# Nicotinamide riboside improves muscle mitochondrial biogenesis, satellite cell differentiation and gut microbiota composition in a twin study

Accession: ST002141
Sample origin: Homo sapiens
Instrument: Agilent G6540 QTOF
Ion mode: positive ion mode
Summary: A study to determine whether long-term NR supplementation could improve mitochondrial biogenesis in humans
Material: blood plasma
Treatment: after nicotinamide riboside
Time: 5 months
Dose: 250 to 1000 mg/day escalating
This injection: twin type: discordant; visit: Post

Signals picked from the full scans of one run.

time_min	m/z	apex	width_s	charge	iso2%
0.37	174.127	4.2e2	7	-	-
0.37	224.173	4.0e2	11	-	-
0.38	396.353	5.8e2	12	-	-
0.38	364.308	5.6e2	10	-	-
0.38	528.430	5.4e2	12	-	-
0.38	300.205	5.1e2	2	-	-
0.38	213.148	5.0e2	5	-	-
0.38	410.352	4.6e2	4	-	-
0.38	133.076	4.2e2	4	-	-
0.38	121.089	4.0e2	7	-	-
0.39	336.323	2.1e3	15	-	-
0.39	277.200	6.0e2	10	-	-
0.39	255.205	5.5e2	8	-	-
0.40	224.129	4.9e2	5	-	-
0.41	289.294	5.7e2	2	-	-
0.41	407.336	3.7e2	4	-	-
0.43	872.769	1.9e3	2	-	-
0.43	520.412	1.5e3	4	-	-
0.43	896.767	1.3e3	2	-	-
0.44	529.427	1.4e3	2	-	-
0.44	874.781	1.3e3	2	-	-
0.45	385.347	1.9e3	4	-	-
0.45	660.368	1.7e3	4	-	-
0.45	491.291	1.4e3	4	-	-
0.46	541.290	2.1e3	3	-	-
0.46	399.251	2.0e3	4	-	-
0.46	492.321	1.9e3	4	-	-
0.46	610.327	1.8e3	5	-	-
0.46	623.227	1.8e3	3	-	-
0.46	175.148	1.7e3	4	-	-
0.46	730.385	1.7e3	2	-	-
0.46	667.337	1.0e3	6	-	-
0.47	59.060	1.9e3	5	-	-
0.47	541.452	1.8e3	4	-	-
0.47	363.310	1.8e3	6	-	-
0.47	282.279	1.5e3	10	-	-
0.47	213.149	1.4e3	4	-	-
0.47	242.217	1.3e3	4	-	-
0.47	589.452	1.2e3	4	-	-
0.48	601.424	1.4e3	4	-	-
0.48	311.223	1.0e3	3	-	-
0.49	764.409	2.0e3	2	-	-
0.49	644.495	1.5e3	5	-	-
0.49	114.056	1.1e3	5	-	-
0.49	266.221	1.1e3	11	-	-
0.50	485.330	1.9e3	2	-	-
0.50	506.258	1.5e3	2	-	-
0.50	150.127	1.1e3	7	-	-
0.51	810.414	1.5e3	4	-	-
0.51	575.315	9.9e2	2	-	-
0.51	199.130	9.6e2	11	-	-
0.51	599.252	8.5e2	10	-	-
0.51	938.459	7.1e2	5	-	-
0.52	638.337	1.9e3	4	-	-
0.52	226.159	1.9e3	10	-	-
0.52	768.399	1.8e3	3	-	-
0.52	433.332	1.8e3	4	-	-
0.52	754.385	1.7e3	4	-	-
0.52	710.360	1.5e3	5	-	-
0.52	603.302	1.5e3	2	-	-
0.52	1012.496	1.4e3	4	1	-
0.52	123.099	1.3e3	10	-	-
0.52	766.387	1.3e3	4	-	-
0.52	469.334	1.3e3	4	-	-
0.52	941.476	1.0e3	3	-	-
0.52	210.160	8.4e2	7	-	-
0.52	1068.524	8.1e2	2	-	-
0.52	580.299	8.0e2	2	-	-
0.52	531.404	8.0e2	2	-	-
0.53	898.461	2.1e3	4	1	-
0.53	882.437	1.8e3	6	-	-
0.53	838.411	1.6e3	3	1	-
0.53	896.448	1.5e3	4	1	-
0.53	1070.538	1.5e3	4	1	-
0.53	364.306	1.4e3	4	-	-
0.53	494.259	1.4e3	3	-	-
0.53	733.367	1.2e3	4	-	-
0.53	181.133	1.2e3	10	-	-
0.53	143.117	9.4e2	11	-	-
0.53	760.388	9.1e2	2	-	-
0.53	824.405	9.1e2	6	-	-
0.53	1143.559	6.9e2	8	-	-
0.53	710.207	6.6e2	10	-	-
0.54	212.144	2.1e3	12	-	-
0.54	840.423	2.0e3	3	-	-
0.54	884.448	1.9e3	4	1	-
0.54	970.486	1.8e3	2	1	-
0.54	559.274	1.8e3	2	-	-
0.54	726.384	1.7e3	2	-	-
0.54	194.118	1.3e3	11	-	-
0.54	148.113	1.3e3	7	-	-
0.54	968.474	1.2e3	4	1	-
0.54	510.254	1.2e3	2	-	-
0.54	826.410	1.1e3	7	1	-
0.54	678.333	1.0e3	7	-	-
0.54	615.246	1.0e3	7	-	-
0.54	825.417	9.2e2	6	-	-
0.54	1186.586	8.8e2	5	-	-
0.54	240.196	8.6e2	6	-	-
0.54	954.472	8.5e2	5	1	-
0.54	541.448	8.3e2	10	-	-
0.54	441.315	8.2e2	2	-	-
0.54	431.184	8.1e2	6	-	-
0.54	1201.603	8.1e2	2	-	-
0.54	731.362	7.4e2	3	-	-
0.54	1272.624	6.6e2	5	-	-
0.55	193.142	1.8e3	4	-	-
0.55	447.311	1.8e3	2	-	-
0.55	1028.526	1.8e3	4	1	-
0.55	1014.510	1.8e3	4	-	-
0.55	926.461	1.7e3	5	1	-
0.55	489.235	1.1e3	3	-	-
0.55	1056.522	1.1e3	5	-	-
0.55	821.416	1.1e3	4	-	-
0.55	677.305	1.0e3	3	-	-
0.55	724.369	9.8e2	2	-	-
0.55	863.429	9.8e2	4	-	-
0.55	1026.511	9.5e2	4	1	-
0.55	630.208	9.1e2	4	-	-
0.55	1316.650	8.0e2	4	-	-
0.55	381.341	7.1e2	9	-	-
0.55	912.460	6.7e2	7	-	-
0.55	216.161	6.2e2	3	-	-
0.55	230.175	5.1e2	4	-	-
0.56	607.296	1.5e3	3	-	-
0.56	170.119	1.5e3	2	-	-
0.56	712.343	1.5e3	2	-	-
0.56	1158.588	1.4e3	3	1	-
0.56	239.149	1.2e3	10	-	-
0.56	285.299	1.1e3	6	-	-
0.56	956.472	1.1e3	7	-	-
0.56	1100.545	1.1e3	4	1	53
0.56	1142.561	1.1e3	4	-	-
0.56	1144.571	1.0e3	5	-	-
0.56	122.055	1.0e3	7	-	-
0.56	642.333	9.1e2	4	-	-
0.56	854.431	8.5e2	4	-	-
0.56	537.393	8.4e2	6	-	-
0.56	391.342	7.4e2	10	-	-
0.56	557.446	7.3e2	10	-	-
0.56	168.122	7.3e2	8	-	-
0.56	1156.575	6.8e2	2	-	-
0.56	1460.730	6.5e2	2	-	-
0.56	770.383	5.6e2	7	-	-
0.56	1086.535	5.3e2	4	-	-
0.56	958.482	5.1e2	7	-	-
0.57	530.282	1.6e3	7	-	-
0.57	251.138	1.3e3	5	-	-
0.57	842.418	1.0e3	4	-	-
0.57	565.567	9.5e2	10	-	-
0.57	378.326	8.9e2	10	-	-
0.57	1274.630	7.3e2	6	-	-
0.57	337.145	6.9e2	6	-	-
0.57	868.428	6.3e2	5	-	-
0.57	740.372	5.9e2	3	-	-
0.57	234.223	5.8e2	6	-	-
0.57	1286.638	5.5e2	2	-	-
0.57	681.240	5.3e2	3	-	-
0.58	162.128	1.4e3	5	-	-
0.58	737.363	1.2e3	6	-	-
0.58	1288.649	1.0e3	4	1	-
0.58	679.509	7.8e2	9	-	-
0.58	869.442	7.6e2	4	-	-
0.58	213.196	6.1e2	6	-	-
0.59	139.123	1.7e3	13	-	-
0.59	532.295	1.7e3	2	-	-
0.59	451.426	1.5e3	3	-	-
0.59	172.133	1.1e3	10	-	-
0.59	1116.575	1.0e3	2	-	-
0.59	322.284	7.3e2	6	-	-
0.59	862.431	6.1e2	8	-	-
0.60	155.118	1.3e3	2	-	-
0.60	243.134	8.4e2	9	-	-
0.60	195.186	6.4e2	6	-	-
0.60	900.449	6.3e2	4	-	-
0.60	72.081	5.7e2	2	-	-
0.61	140.107	1.8e3	2	-	-
0.61	442.228	1.1e3	2	-	-
0.61	453.397	9.3e2	7	-	-
0.61	242.221	8.4e2	9	-	-
0.61	316.321	6.4e2	5	-	-
0.62	182.191	1.6e3	2	-	-
0.62	372.222	1.5e3	4	-	-
0.62	114.056	1.1e3	3	-	-
0.62	337.325	7.1e2	4	-	-
0.62	992.487	7.1e2	4	-	-
0.62	137.071	7.0e2	6	-	-
0.62	538.538	6.8e2	8	-	-
0.62	237.232	6.7e2	6	-	-
0.62	176.144	6.6e2	9	-	-
0.62	708.501	6.4e2	4	-	-
0.62	529.207	4.6e2	4	-	-
0.63	105.954	1.7e3	4	-	-
0.63	647.235	1.3e3	5	1	-
0.63	631.240	1.1e3	2	-	-
0.63	324.136	1.1e3	3	-	-
0.63	182.154	1.1e3	6	-	-
0.63	369.348	7.6e2	3	-	-
0.63	309.298	7.5e2	8	-	-
0.63	378.323	6.4e2	6	-	-
0.63	354.339	4.8e2	4	-	-
0.64	200.165	1.6e3	3	-	-
0.64	427.352	1.6e3	3	-	-
0.64	391.285	1.3e3	7	-	-
0.64	156.104	9.7e2	6	-	-
0.64	649.251	9.4e2	5	-	-
0.64	226.217	8.1e2	4	-	-
0.64	123.116	7.6e2	3	-	-
0.64	672.533	5.9e2	4	-	-
0.64	128.108	5.5e2	2	-	-
0.64	168.103	5.1e2	2	-	-
0.64	746.561	4.8e2	5	-	-
0.65	902.700	1.8e3	2	-	-
0.65	178.159	1.4e3	2	-	-
0.65	709.284	1.1e3	2	-	-
0.65	109.076	7.2e2	5	-	-
0.65	1129.555	4.8e2	4	-	-
0.66	883.604	1.4e3	2	-	-
0.69	448.341	7.1e2	4	-	-
0.71	791.619	1.9e3	4	-	-
0.71	690.539	1.0e3	4	-	-
0.71	496.340	7.8e2	5	-	-
0.71	388.253	4.9e2	4	-	-
0.72	382.295	2.0e3	2	-	-
0.72	196.170	1.0e3	5	-	-
0.72	89.060	8.6e2	10	-	-
0.72	100.076	8.1e2	6	-	-
0.72	787.509	5.7e2	5	-	-
0.72	454.378	5.2e2	7	-	-
0.72	850.592	4.9e2	3	-	-
0.73	738.542	2.1e3	2	1	-
0.73	826.595	1.9e3	2	1	-
0.73	650.476	1.6e3	2	-	-
0.73	583.255	1.3e3	2	1	-
0.73	133.085	7.5e2	4	-	-
0.73	644.493	7.1e2	37	-	-
0.73	162.127	7.0e2	12	-	-
0.73	173.130	5.6e2	4	-	-
0.74	172.134	1.9e3	2	-	-
0.74	820.525	1.2e3	11	-	-
0.74	1586.138	7.5e2	3	-	-
0.74	300.202	6.3e2	6	-	-
0.74	381.338	5.5e2	4	-	-
0.75	1524.109	2.0e3	2	1	-
0.75	139.123	1.8e3	14	-	-
0.75	333.297	6.5e2	6	-	-
0.75	848.647	5.2e2	6	-	-
0.75	239.083	4.5e2	4	-	-
0.75	208.170	4.2e2	11	-	-
0.75	213.099	4.2e2	6	-	-
0.76	300.289	1.5e3	2	-	-
0.76	1498.091	1.1e3	6	1	85
0.76	702.535	1.0e3	5	-	-
0.76	203.063	9.4e2	3	-	-
0.76	282.279	8.7e2	7	-	-
0.76	425.359	7.3e2	3	-	-
0.76	286.144	6.3e2	8	-	-
0.76	846.540	4.7e2	7	-	-
0.77	824.561	1.0e3	7	-	-
0.77	821.526	8.5e2	7	-	-
0.77	322.282	8.5e2	6	-	-
0.77	301.121	7.1e2	4	-	-
0.77	408.331	4.3e2	5	-	-
0.78	132.102	1.6e3	34	-	-
0.78	797.531	1.3e3	7	-	-
0.78	298.274	1.1e3	3	-	-
0.78	816.605	8.9e2	2	-	-
0.78	210.135	7.7e2	6	-	-
0.78	844.523	7.6e2	7	-	-
0.78	285.298	7.3e2	11	-	-
0.78	150.128	6.9e2	21	-	-
0.78	316.321	6.3e2	4	-	-
0.78	243.290	6.0e2	6	-	-
0.78	823.541	5.9e2	7	-	-
0.78	825.652	3.9e2	4	-	-
0.79	192.139	1.7e3	42	-	-
0.79	139.050	1.2e3	2	-	-
0.79	828.553	9.3e2	9	-	-
0.79	497.423	8.9e2	18	-	-
0.79	257.223	8.0e2	9	-	-
0.79	680.346	6.4e2	2	-	-
0.79	378.322	5.7e2	4	-	-
0.79	166.158	5.4e2	4	-	-
0.79	1507.109	5.2e2	4	-	-
0.79	214.181	5.2e2	10	-	-
0.79	109.076	5.0e2	7	-	-
0.79	850.569	3.7e2	8	-	-
0.80	532.439	1.6e3	17	1	-
0.80	515.413	1.3e3	8	-	-
0.80	332.262	9.0e2	4	-	-
0.80	565.571	7.6e2	5	-	-
0.80	528.436	3.7e2	5	-	-
0.81	226.160	1.6e3	38	-	-
0.81	428.338	1.1e3	8	-	-
0.81	266.222	8.0e2	6	-	-
0.81	628.503	7.8e2	4	-	-
0.81	171.149	6.0e2	14	-	-
0.81	243.208	5.2e2	2	-	-
0.81	728.557	4.4e2	7	-	-
0.81	159.157	4.1e2	13	-	-
0.82	110.060	1.5e3	2	-	-
0.82	257.176	9.6e2	3	-	-
0.82	425.368	9.2e2	7	-	-
0.82	157.136	7.9e2	18	-	-
0.82	210.161	7.3e2	3	-	-
0.82	125.090	6.7e2	16	-	-
0.82	230.174	5.0e2	7	-	-
0.82	688.517	4.7e2	13	-	-
0.82	206.190	4.6e2	4	-	-
0.82	816.631	4.0e2	3	-	-
0.82	848.556	3.9e2	4	-	-
0.83	129.102	1.2e3	6	-	-
0.83	164.074	1.1e3	6	-	-
0.83	386.291	1.0e3	4	-	-
0.83	86.061	9.8e2	3	-	-
0.83	58.065	6.9e2	3	-	-
0.83	142.097	4.8e2	10	-	-
0.83	213.196	4.6e2	5	-	-
0.83	802.537	4.5e2	5	-	-
0.83	283.174	4.2e2	9	-	-
0.84	682.365	1.9e3	6	1	-
0.84	633.256	1.7e3	6	1	-
0.84	490.353	1.3e3	4	-	-
0.84	262.253	7.1e2	15	-	-
0.84	319.284	5.5e2	20	-	-
0.84	440.384	5.5e2	4	-	-
0.84	135.055	5.0e2	5	-	-
0.84	825.563	4.1e2	7	-	-
0.84	169.131	3.9e2	7	-	-
0.85	338.233	1.9e3	4	1	-
0.85	312.326	1.4e3	20	-	-
0.85	336.324	1.1e3	7	-	-
0.85	146.062	5.8e2	4	-	-
0.86	330.251	1.1e3	4	-	-
0.86	195.148	5.9e2	12	-	-
0.86	470.384	5.3e2	4	-	-
0.87	227.171	2.0e3	10	-	-
0.87	1358.830	9.5e2	3	1	76
0.87	123.097	7.3e2	11	-	-
0.87	155.117	6.3e2	12	-	-
0.87	1382.826	5.1e2	2	-	-
0.87	251.185	4.7e2	8	-	-
0.87	195.184	4.4e2	11	-	-
0.87	396.357	4.2e2	21	-	-
0.88	602.265	1.6e3	6	1	-
0.88	358.259	1.3e3	6	-	-
0.88	464.336	6.4e2	4	-	-
0.88	340.351	6.3e2	11	-	-
0.88	665.246	4.6e2	10	-	-
0.89	146.081	2.1e3	2	-	-
0.89	311.314	1.5e3	18	-	-
0.89	105.954	1.3e3	15	-	-
0.89	444.369	1.2e3	3	-	-
0.89	299.140	1.1e3	4	-	-
0.89	59.060	5.4e2	12	-	-
0.89	193.144	5.0e2	7	-	-
0.89	720.344	4.7e2	4	-	-
0.89	237.234	4.4e2	9	-	-
0.89	337.319	4.3e2	4	-	-
0.89	251.152	3.9e2	6	-	-
0.90	435.235	2.0e3	4	1	-
0.90	287.234	9.4e2	4	-	-
0.90	557.446	7.3e2	37	-	-
0.90	710.205	5.8e2	17	-	-
0.90	385.352	5.7e2	9	-	-
0.90	438.322	5.4e2	4	-	-
0.90	825.681	5.0e2	6	-	-
0.90	256.174	4.8e2	5	-	-
0.92	803.607	1.8e3	6	1	-
0.92	833.650	1.3e3	6	-	-
0.92	738.354	1.0e3	4	-	-
0.92	243.136	7.0e2	13	-	-
0.92	371.329	6.3e2	4	-	-
0.92	199.180	4.5e2	4	-	-
0.92	747.598	4.2e2	3	-	-
0.93	448.306	2.0e3	3	1	-
0.93	337.143	1.0e3	5	-	-
0.93	181.134	9.5e2	4	-	-
0.93	409.372	7.6e2	32	-	-
0.93	109.076	6.8e2	7	-	-
0.93	831.635	5.8e2	6	-	-
0.93	239.081	4.9e2	12	-	-
0.93	366.372	4.4e2	10	-	-
0.94	414.322	1.9e3	4	1	-
0.94	466.248	1.2e3	4	2	-
0.94	177.065	1.2e3	5	-	-
0.94	301.119	1.1e3	14	-	-
0.94	755.360	1.1e3	4	-	-
0.94	363.310	8.6e2	18	-	-
0.94	707.598	8.3e2	3	-	-
0.94	321.220	7.8e2	4	-	-
0.94	773.647	7.8e2	5	-	-
0.94	148.112	7.0e2	20	-	-
0.94	835.662	6.7e2	4	-	-
0.94	462.325	6.2e2	8	-	-
0.94	213.196	5.5e2	27	-	-
0.94	286.144	4.1e2	4	-	-
0.94	200.163	3.9e2	4	-	-
0.95	308.295	1.7e3	37	1	-
0.95	779.605	1.5e3	6	-	-
